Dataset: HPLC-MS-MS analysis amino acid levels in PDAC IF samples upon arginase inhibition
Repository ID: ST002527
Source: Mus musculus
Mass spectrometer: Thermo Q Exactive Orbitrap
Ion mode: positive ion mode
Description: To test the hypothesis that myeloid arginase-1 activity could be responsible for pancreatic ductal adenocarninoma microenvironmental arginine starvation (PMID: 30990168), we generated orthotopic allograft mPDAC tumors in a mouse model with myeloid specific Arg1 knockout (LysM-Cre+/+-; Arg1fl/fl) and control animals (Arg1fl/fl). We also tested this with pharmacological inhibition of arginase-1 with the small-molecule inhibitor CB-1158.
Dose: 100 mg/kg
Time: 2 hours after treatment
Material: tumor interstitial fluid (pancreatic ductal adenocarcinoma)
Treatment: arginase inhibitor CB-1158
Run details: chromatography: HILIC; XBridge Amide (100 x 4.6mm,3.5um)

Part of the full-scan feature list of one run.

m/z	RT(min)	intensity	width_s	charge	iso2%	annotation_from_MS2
74.0964	0.12	2.7e6	9	1	-
79.9897	0.31	1.2e6	14	-	-
83.0603	0.49	1.0e7	20	-	-
81.0447	0.49	4.2e6	39	-	-
79.9897	0.49	1.2e6	23	-	-
114.0661	0.80	1.1e6	6	-	-
90.0549	0.90	9.0e5	8	-	-
83.0603	0.93	9.9e6	31	-	-
79.9897	1.08	1.3e6	39	-	-
79.9897	1.19	1.2e6	8	-	-
114.0661	1.19	9.9e5	68	-	-	C4H8N3O+
90.0549	1.21	9.4e5	17	-	-
83.0603	1.55	1.0e7	11	-	-
79.9897	1.91	1.4e6	46	-	-
83.0603	1.94	1.0e7	19	-	-
81.0447	1.94	4.2e6	68	-	-
81.0448	2.01	4.1e6	8	-	-
90.0549	2.04	9.1e5	6	-	-
83.0603	2.14	9.2e6	9	-	-
83.0603	2.38	9.5e6	8	-	-
90.0549	2.38	9.2e5	34	-	-
181.0282	2.40	3.3e6	67	-	-
83.0603	2.46	1.0e7	59	1	-
79.9897	2.46	1.4e6	14	-	-
114.0661	2.69	9.5e5	36	-	-
90.0549	2.89	8.7e5	6	-	-
114.0661	2.92	9.0e5	20	-	-
90.0549	3.07	9.0e5	17	-	-
114.0661	3.23	9.4e5	14	-	-
81.0447	3.31	3.7e6	24	-	-
132.1018	3.36	1.5e6	6	-	-
458.4197	3.51	1.1e7	11	1	4	C27H56NO4+
338.3413	3.53	8.7e6	9	1	2	FA 22:1 amide, C22H43NO [M+H]+
430.3889	3.53	3.3e6	11	1	4	C25H52NO4+
244.1905	3.53	2.7e6	8	1	-
226.1799	3.53	1.5e6	8	1	-
399.2502	3.58	5.4e6	10	1	2
105.0422	3.58	1.5e6	11	1	-
354.3362	3.58	9.8e5	11	1	-
376.3415	3.60	3.3e6	14	1	-
64.0159	3.60	2.9e6	15	-	-
386.2086	3.60	2.6e6	11	1	-
79.9896	3.60	1.8e6	14	-	-
359.3151	3.60	1.4e6	12	1	-
352.3205	3.60	1.3e6	11	1	-
414.2149	3.63	2.3e7	12	-	-
434.3115	3.63	2.3e7	11	1	3
398.2407	3.63	1.1e7	14	-	-
376.2586	3.63	8.0e6	11	1	3
418.3518	3.63	1.2e6	11	1	-
393.2854	3.65	5.4e7	12	1	2
411.2502	3.65	9.8e6	12	1	7
431.3473	3.65	1.8e6	11	1	-
114.0661	3.65	9.6e5	79	-	-
390.3208	3.67	5.5e7	12	1	3	C21H44NO5+
373.2943	3.67	1.5e7	12	1	2
355.2837	3.67	1.2e7	12	1	2
395.2761	3.67	5.3e6	14	1	2
348.3102	3.67	1.5e6	12	1	18
299.1484	3.67	1.0e6	15	-	-
432.2370	3.70	2.9e8	12	1	4
415.2108	3.70	2.6e8	14	1	4
453.1665	3.70	9.8e7	15	1	6
437.1924	3.70	1.8e7	17	1	5
83.0602	3.70	1.3e7	10	-	-
281.1380	3.70	9.7e6	14	1	2
119.0854	3.70	9.1e6	15	1	-
135.0802	3.70	4.4e6	14	1	-
81.0446	3.70	3.7e6	7	-	-
375.3101	3.70	2.8e6	12	1	-
397.2003	3.70	1.9e6	14	1	-
295.1171	3.70	1.9e6	14	1	-
450.3780	3.72	1.4e7	11	1	4
357.2995	3.72	1.7e6	12	1	-
392.3366	3.72	1.4e6	11	1	-
433.3511	3.72	1.3e6	11	1	-
473.2636	3.74	4.8e7	15	1	5
362.2895	3.74	2.6e6	11	1	-
384.3830	3.74	1.7e6	10	1	-
415.3403	3.74	1.6e6	14	1	-
432.2619	3.74	1.0e6	12	1	-
95.0603	3.74	1.0e6	40	-	-	C5H7N2+
415.2342	3.74	9.3e5	14	1	-
432.2764	3.74	8.8e5	11	1	-
404.2064	3.76	2.9e7	10	1	4
387.1924	3.76	1.7e7	10	1	2
404.2186	3.76	1.6e7	10	1	7
387.1798	3.76	9.3e6	11	1	3
445.2454	3.76	5.5e6	11	1	5
274.0836	3.76	2.5e6	10	1	-
425.1484	3.76	2.5e6	11	1	-
422.3468	3.76	2.5e6	10	1	-
256.2268	3.76	2.2e6	13	1	-
409.1746	3.76	1.8e6	10	1	-
471.3073	3.76	1.5e6	14	1	24
455.3330	3.76	1.2e6	14	1	-
425.1354	3.79	9.5e6	11	1	6
445.2322	3.79	5.6e6	11	1	4
470.3495	3.79	2.4e6	8	2	-
448.2319	3.79	2.2e6	11	1	-
409.1615	3.79	1.8e6	10	1	-
448.3367	3.79	1.7e6	10	2	-
408.3680	3.79	8.1e5	10	1	-
431.2058	3.81	2.1e6	13	-	-
297.1327	3.81	1.9e6	11	1	-
492.3624	3.81	1.8e6	10	2	-
211.1690	3.81	8.6e5	11	1	-
228.1955	3.83	4.2e7	11	1	1	C13H26NO2+
250.1775	3.83	1.9e6	10	1	-
266.1514	3.83	1.8e6	10	1	8
286.2485	3.83	1.7e6	8	1	21
83.0603	3.86	1.1e7	7	-	-
214.1799	3.88	9.2e6	10	1	-
316.3204	3.88	8.6e5	9	1	-
134.0599	3.91	1.6e6	10	1	-
288.2893	3.91	1.0e6	9	1	-
358.3674	4.08	5.2e6	9	1	84	C22H48NO2+
81.0447	4.17	3.4e6	29	-	-
473.2638	4.17	1.8e6	10	1	5
298.3465	4.17	9.8e5	9	1	-
453.1666	4.17	9.6e5	12	1	9
332.3306	4.20	3.3e7	7	1	3	C23H42N [M]+
132.1018	4.20	2.0e6	57	-	-
304.2995	4.25	3.0e7	7	1	2
467.2483	4.25	2.0e6	10	1	3
288.2894	4.25	1.1e6	7	1	-
387.2135	4.27	2.0e8	7	1	3
425.1693	4.27	4.0e7	9	1	6
445.2666	4.27	2.1e7	9	1	3
409.1954	4.27	1.4e7	7	1	2
83.0603	4.27	1.1e7	28	-	-
284.3308	4.27	7.5e6	7	1	2
463.1252	4.27	3.5e6	10	1	14
483.2224	4.27	3.0e6	10	1	7
300.2893	4.27	2.9e6	7	1	-
447.1512	4.27	2.7e6	11	1	6
431.2394	4.27	8.5e5	7	-	-
212.1643	4.29	2.2e6	9	1	-
258.2790	4.29	1.0e6	7	1	-
496.3390	4.32	3.2e7	7	1	2
400.3414	4.32	3.0e6	7	1	-
428.3728	4.32	2.2e6	8	1	-
426.3573	4.32	2.1e6	7	1	-
482.3598	4.32	1.8e6	7	1	5
198.0524	4.32	1.6e6	30	-	-
370.2584	4.32	1.6e6	8	1	19
438.2971	4.32	1.5e6	8	1	-
424.3415	4.32	1.4e6	7	1	-
314.2169	4.32	1.4e6	8	1	-
480.3441	4.32	1.3e6	7	1	-
358.2430	4.32	1.2e6	8	1	-
379.1725	4.32	1.1e6	10	1	8
448.3414	4.32	1.1e6	7	1	-
494.3236	4.32	9.3e5	7	1	-
466.3283	4.32	9.2e5	8	1	-
467.1798	4.34	6.2e6	8	1	3
146.1650	4.34	2.3e6	5	-	-
230.2476	4.34	1.5e6	10	1	-
484.2062	4.34	1.2e6	8	1	-
335.1461	4.34	9.1e5	36	-	-
181.0281	4.39	1.1e7	27	1	1
222.0547	4.39	3.2e6	22	1	-
241.0493	4.39	1.4e6	22	1	-
140.0016	4.39	1.2e6	26	1	-
199.0388	4.39	9.9e5	20	-	-
146.1651	4.41	3.2e6	12	1	-	spermidine, C7H19N3 [M+H]+
200.0228	4.41	1.2e6	23	1	-
79.9897	4.46	1.8e6	37	-	-
105.0423	4.46	1.2e6	39	-	-
222.0048	4.46	1.2e6	26	1	-
81.0447	4.49	2.8e6	7	-	-
288.2278	4.49	1.1e6	23	1	-
237.9787	4.49	9.1e5	23	-	-
136.9401	4.51	2.2e6	54	-	-
120.9662	4.51	1.2e6	58	-	-
239.0788	4.60	7.8e6	35	1	-
81.0447	4.60	2.8e6	6	-	-
132.1018	4.60	2.3e6	22	-	-
116.0705	4.60	9.7e5	118	-	-	C5H10NO2+
156.1382	4.60	9.7e5	49	1	-
90.0549	4.63	1.0e6	90	-	-
214.1411	4.73	2.6e6	36	1	-
230.1150	4.73	1.1e6	36	1	8
83.0603	4.75	9.2e6	6	-	-
132.1018	4.80	2.1e6	79	-	-
114.0661	4.80	1.0e6	77	-	-
321.1304	4.82	2.4e6	29	1	6
300.2012	4.82	2.0e6	38	1	2
277.1044	4.82	1.5e6	35	-	-
365.1564	4.82	1.4e6	16	1	6
305.1565	4.82	1.2e6	29	1	-
344.2272	4.82	1.1e6	31	1	-
83.0603	4.85	1.1e7	12	-	-
79.9897	4.85	1.7e6	46	-	-
261.1306	4.85	8.7e5	35	-	-
81.0447	5.02	3.8e6	12	-	-
192.1592	5.04	4.2e7	40	1	-	Triisopropanolamine, C9H21NO3 [M+H]+
467.1797	5.04	2.6e6	14	1	-
475.3246	5.07	1.1e6	23	1	4
83.0603	5.09	1.1e7	17	-	-
83.0603	5.19	1.2e7	12	-	-
81.0447	5.19	4.0e6	12	-	-
285.2281	5.19	2.9e6	41	1	1
81.0447	5.31	4.3e6	7	-	-
83.0603	5.36	1.2e7	26	-	-
95.0603	5.36	1.2e6	83	1	-
81.0447	5.44	3.9e6	28	-	-
139.9146	5.44	9.7e5	60	-	-
358.3673	5.56	2.1e6	7	1	-	C22H48NO2+
112.8956	5.56	1.7e6	7	-	-
79.9897	5.58	2.6e6	7	1	-
346.3309	5.58	1.9e6	6	1	-	C20H44NO3+
105.0423	5.58	1.5e6	53	-	-
387.2134	5.63	1.1e8	7	1	3
192.1592	5.66	5.1e7	9	1	-	Triisopropanolamine, C9H21NO3 [M+H]+
304.2994	5.66	1.4e7	6	1	2	C21H38N+
332.3306	5.66	1.3e7	6	1	3
425.1693	5.66	1.2e7	9	1	6
284.3308	5.66	5.4e6	6	1	1
230.2476	5.66	4.6e6	7	1	-
426.3570	5.66	4.3e6	7	1	-
428.3727	5.66	3.6e6	7	1	4
370.2582	5.66	3.0e6	6	1	-
448.3411	5.66	2.0e6	7	1	-
360.3618	5.66	2.0e6	6	1	-
300.2892	5.66	1.8e6	9	1	-
258.2789	5.66	1.1e6	6	1	-
302.3048	5.66	9.3e5	7	1	-
256.2996	5.66	8.5e5	7	1	-
400.3412	5.68	7.8e6	7	1	2
300.2012	5.68	6.9e6	7	1	1
445.2665	5.68	5.2e6	8	1	3
409.1952	5.68	3.6e6	9	1	3
424.3413	5.68	3.5e6	7	1	-
344.2272	5.68	3.4e6	7	1	2
239.1486	5.68	3.1e6	7	1	-
256.1752	5.68	2.8e6	7	1	-
388.2525	5.68	1.7e6	6	1	-
398.3254	5.68	1.6e6	7	1	-
432.2794	5.68	1.2e6	7	1	-
453.2086	5.68	1.1e6	7	1	6
409.1825	5.68	1.1e6	7	1	7
463.1250	5.68	1.0e6	8	1	11
283.1747	5.68	1.0e6	7	1	-
476.3055	5.68	9.0e5	7	1	-
483.2223	5.68	8.4e5	8	1	-
321.1304	5.70	3.7e6	8	1	6
277.1044	5.70	2.9e6	7	1	6
365.1565	5.70	2.1e6	7	1	6
230.1150	5.70	2.0e6	10	1	7
195.1224	5.70	2.0e6	8	1	-
214.1411	5.72	4.4e6	11	1	-
233.2008	5.72	1.6e6	8	1	-
233.0782	5.72	1.2e6	8	1	6
123.0551	5.75	6.4e7	10	1	-
227.1751	5.75	1.5e7	10	1	1
124.0585	5.75	4.2e6	10	1	-
372.3100	5.75	2.2e6	7	1	2	C21H42NO4+
285.2281	5.77	1.2e7	9	1	1
265.1311	5.77	4.5e6	9	1	6
249.1571	5.77	3.2e6	9	1	-
329.3156	5.77	8.5e5	9	1	-
189.0521	5.80	1.3e6	9	1	7
480.3440	5.82	2.4e6	10	1	3
370.2945	5.82	8.4e5	10	1	-	C21H40NO4+
81.0448	5.85	3.7e6	7	-	-
466.3286	5.85	2.0e6	10	1	4
340.2589	5.89	2.4e6	10	1	-
362.2408	5.89	1.6e6	13	1	2
244.1905	5.89	1.3e6	12	1	-
398.3118	5.92	2.5e6	12	1	3
464.3129	5.92	1.6e6	9	1	-
378.2147	5.92	1.5e6	12	1	7
81.0448	5.97	3.6e6	9	-	-
83.0603	5.99	1.2e7	16	-	-
438.2973	6.02	4.7e6	10	1	3	LPE O-16:1, C21H44NO6P [M+H]+
353.2317	6.02	1.9e6	13	1	3	C20H33O5+
496.3390	6.04	7.7e7	9	1	3	LPC 16:0, C24H50NO7P [M+H]+
482.3599	6.09	5.0e6	8	1	4	LPC O-16:0, C24H52NO6P [M+H]+
482.3239	6.09	2.2e6	8	1	4
494.3236	6.09	2.2e6	8	1	-
301.2845	6.11	3.1e6	7	1	2
480.3082	6.11	1.1e6	9	1	20
83.0603	6.13	1.2e7	22	-	-
132.1018	6.13	1.9e6	16	-	-
478.2924	6.13	1.2e6	10	1	-
468.3080	6.13	1.1e6	7	1	-
146.1650	6.13	8.8e5	22	-	-
453.3430	6.16	9.4e6	9	1	4	C24H45N4O4+
491.2988	6.16	7.5e6	10	1	5
130.1589	6.16	4.8e6	4	1	-
454.2925	6.16	2.0e6	7	1	4
470.3696	6.16	1.8e6	7	1	4
475.3248	6.18	1.6e7	9	1	4
182.1902	6.18	1.2e6	7	1	-
282.1908	6.21	1.0e6	7	1	-
120.9662	6.21	9.9e5	35	-	-
228.1745	6.23	2.6e6	7	1	5
303.1200	6.23	1.5e6	7	1	6
479.8065	6.30	1.3e6	9	2	-
310.2009	6.33	1.5e6	9	1	-
288.2166	6.33	1.2e6	6	-	-
153.0657	6.33	1.1e6	9	1	-
467.1797	6.35	1.6e8	7	1	4
484.2062	6.35	3.6e7	7	1	4	C16H40NO11P2+
489.1617	6.35	1.2e7	7	1	3	C16H36NaO11P2+
132.1018	6.37	2.0e6	6	-	-
208.1541	6.40	2.3e6	10	1	-
353.2317	6.40	1.3e6	7	1	-
199.0387	6.42	9.2e5	25	1	-
171.1489	6.47	6.4e6	4	-	-
181.0282	6.49	1.0e7	28	1	1
222.0548	6.49	2.5e6	28	-	-
81.0447	6.49	2.0e6	35	-	-
241.0493	6.49	1.6e6	19	1	-
200.0229	6.49	1.6e6	17	1	-
140.0017	6.49	1.2e6	26	1	-
237.9786	6.49	9.2e5	12	1	9
165.0508	6.49	8.2e5	25	1	13
83.0603	6.52	6.5e6	7	-	-
136.9401	6.52	2.7e6	10	1	13
120.9662	6.52	1.3e6	12	-	-
222.0048	6.52	1.3e6	12	1	-
90.0549	6.52	1.0e6	22	-	-
79.9896	6.54	1.8e6	13	-	-
187.1438	6.54	9.9e5	10	1	-
203.1500	6.54	8.7e5	9	1	-
171.1489	6.57	6.4e7	10	1	-	C9H19N2O+
132.1018	6.57	2.2e6	33	-	-	C6H14NO2+
61.0398	6.57	1.4e6	5	-	-
183.0528	6.62	2.5e6	7	1	6
167.0790	6.62	1.7e6	7	1	-
154.0973	6.62	8.4e5	9	1	-
146.1650	6.64	1.7e7	25	1	-	spermidine, C7H19N3 [M+H]+
61.0398	6.64	7.9e6	4	1	-
200.0340	6.64	5.3e6	17	1	1
64.0159	6.64	3.6e6	34	1	-
202.1799	6.64	1.6e6	14	1	-
147.1683	6.64	1.3e6	26	1	-
241.0603	6.64	1.2e6	17	-	-
260.1854	6.66	3.5e6	7	1	-
219.0398	6.66	2.7e6	11	1	-
79.9896	6.66	2.5e6	7	1	9
105.0423	6.66	2.5e6	30	1	-
111.5367	6.66	1.5e6	10	-	-
61.0398	6.69	1.1e7	9	1	-
121.0396	6.69	2.4e6	9	-	-
102.0661	6.69	2.1e6	11	1	-
129.1385	6.69	1.6e6	26	1	-
130.5425	6.69	1.5e6	9	-	-
90.0549	6.78	9.1e5	23	-	-
276.1414	6.83	2.0e6	13	1	-	C10H23NNaO6+
254.1595	6.83	2.0e6	12	1	1
222.0047	6.88	1.5e6	14	1	-
178.1337	6.88	1.0e6	9	1	-
237.9786	6.88	8.1e5	14	1	8
136.9402	6.90	2.6e6	13	1	15
79.9896	6.90	2.2e6	20	-	-
174.1487	6.90	1.5e6	10	1	-
175.0015	6.93	1.6e7	6	1	6
83.0603	6.93	6.1e6	22	-	-
203.2228	6.93	4.7e6	25	1	-
120.9662	6.93	1.7e6	14	1	8
104.9922	6.93	1.5e6	14	-	-
268.1037	6.93	9.3e5	11	1	-
137.0456	6.95	9.5e7	6	1	2
181.0282	6.95	9.2e6	20	-	-
159.0275	6.95	7.4e6	9	1	2
232.1152	6.95	3.8e6	7	1	-
152.0219	6.95	2.3e6	7	1	6
136.0482	6.95	2.0e6	7	1	66
241.0493	6.95	1.8e6	19	1	-
196.9834	6.95	9.0e5	7	-	-
172.1191	6.98	7.2e6	7	1	-
200.0229	6.98	1.9e6	19	1	-
222.0546	6.98	1.8e6	19	1	-
140.0016	6.98	1.1e6	19	1	-
154.0721	6.98	9.1e5	10	1	-
246.1696	7.00	2.5e7	7	1	1
114.0661	7.00	2.3e7	9	1	-
195.0987	7.00	8.9e6	6	1	3
142.0861	7.00	4.7e6	6	1	-
200.1391	7.00	4.3e6	7	1	-
227.1247	7.00	2.3e6	6	-	-
247.1663	7.00	1.8e6	30	-	-
118.0861	7.00	1.0e6	43	-	-
112.8956	7.00	1.0e6	36	-	-
194.1173	7.00	9.7e5	8	-	-
302.1955	7.00	9.4e5	7	1	-
345.2487	7.00	8.4e5	6	-	-
250.1043	7.02	2.9e6	7	1	-
273.0839	7.02	1.9e6	7	1	-
210.1332	7.04	1.4e8	8	1	1
83.0603	7.04	6.1e6	15	-	-
150.1123	7.17	5.4e6	18	1	-
232.1539	7.20	1.8e7	14	1	1	C11H22NO4+
83.0603	7.20	3.2e6	8	-	-
158.1537	7.20	2.0e6	11	1	-
137.0456	7.32	3.4e7	7	1	-
269.0877	7.32	1.9e7	7	1	-
